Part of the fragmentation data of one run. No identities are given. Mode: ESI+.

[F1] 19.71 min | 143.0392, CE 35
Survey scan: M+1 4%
* 97.0079		15
* 120.0235		100

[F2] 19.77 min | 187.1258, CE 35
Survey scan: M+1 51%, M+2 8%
* 88.0220		100
* 117.9294		17
* 170.1175		21
* 187.1266		51

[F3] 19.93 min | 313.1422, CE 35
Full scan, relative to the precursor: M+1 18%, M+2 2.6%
* 91.0546		100
* 144.9274		5
* 149.0231		47
* 193.1340		7
* 286.8798		5

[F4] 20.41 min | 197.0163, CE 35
* 106.9675		4
* 113.1482		4
* 150.9766		13
* 168.9867		8
* 174.0006		88
* 174.0270		4
* 174.9845		100
* 192.0107		7

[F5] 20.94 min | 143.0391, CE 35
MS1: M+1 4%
* 97.0076		13
* 120.0235		100
* 143.0397		5

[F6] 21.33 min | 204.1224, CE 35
* 57.0833		26
* 123.0807		32
* 136.9501		100
* 154.9984		47
* 162.9285		50
* 180.9405		32

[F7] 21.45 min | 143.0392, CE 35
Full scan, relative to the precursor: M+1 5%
* 97.0079		15
* 102.0134		5
* 120.0236		100

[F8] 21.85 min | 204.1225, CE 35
* 51.0750		26
* 97.9843		34
* 136.9501		100
* 141.0905		34
* 154.9979		64
* 162.9291		73

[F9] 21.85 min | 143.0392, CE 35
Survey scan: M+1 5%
* 97.0079		14
* 120.0236		100

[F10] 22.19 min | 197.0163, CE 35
* 132.9662		11
* 150.9767		16
* 151.9114		4
* 168.9872		9
* 174.0008		87
* 174.9847		100
* 192.0121		9

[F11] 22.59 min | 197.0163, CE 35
* 53.9123		5
* 80.9440		5
* 91.0302		6
* 112.0511		5
* 130.0190		5
* 132.9656		11
* 150.9758		25
* 152.0499		5
* 168.9868		8
* 174.0008		95
* 174.9847		100
* 192.0107		6

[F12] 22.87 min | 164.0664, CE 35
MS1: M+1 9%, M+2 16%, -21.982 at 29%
* 71.0098		31
* 87.0446		36
* 100.0248		43
* 102.0225		54
* 106.1066		35
* 107.0492		59
* 118.0351		100
* 118.0859		59
* 120.0142		32
* 124.0871		94
* 143.0305		86

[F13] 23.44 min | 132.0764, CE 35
* 86.0970		100
* 90.0553		94
* 132.0763		76

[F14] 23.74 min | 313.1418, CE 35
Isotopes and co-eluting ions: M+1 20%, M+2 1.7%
* 91.0545		100
* 149.0230		41
* 193.1338		10

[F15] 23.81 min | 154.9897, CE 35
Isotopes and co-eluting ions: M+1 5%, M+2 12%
* 67.0548		77
* 103.0183		89
* 109.1011		100

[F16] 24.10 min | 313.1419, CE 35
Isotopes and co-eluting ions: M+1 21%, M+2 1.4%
* 91.0546		100
* 149.0230		42
* 193.1334		11

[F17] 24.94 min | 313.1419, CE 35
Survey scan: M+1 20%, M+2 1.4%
* 91.0546		100
* 149.0230		43
* 193.1335		10

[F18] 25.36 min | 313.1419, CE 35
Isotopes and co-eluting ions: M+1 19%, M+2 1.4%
* 91.0546		100
* 149.0232		40
* 193.1335		10

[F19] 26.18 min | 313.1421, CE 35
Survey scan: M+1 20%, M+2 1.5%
* 91.0545		100
* 149.0230		43
* 176.1063		6
* 193.1328		11

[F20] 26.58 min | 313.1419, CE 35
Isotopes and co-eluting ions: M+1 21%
* 91.0546		100
* 149.0230		49
* 193.1336		10

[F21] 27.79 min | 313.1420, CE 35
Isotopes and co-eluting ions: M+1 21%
* 91.0546		100
* 149.0231		44
* 193.1334		11
* 221.1288		4

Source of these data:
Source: Mus musculus
Instrument: Thermo Q Exactive Orbitrap
Material: fetal brain
Health: normal pregnancy (euglycemic)
Time: embryonic day 15
Genotype: wild type dam
Treatment: 13C-glucose infusion of dam for 3 hours
Data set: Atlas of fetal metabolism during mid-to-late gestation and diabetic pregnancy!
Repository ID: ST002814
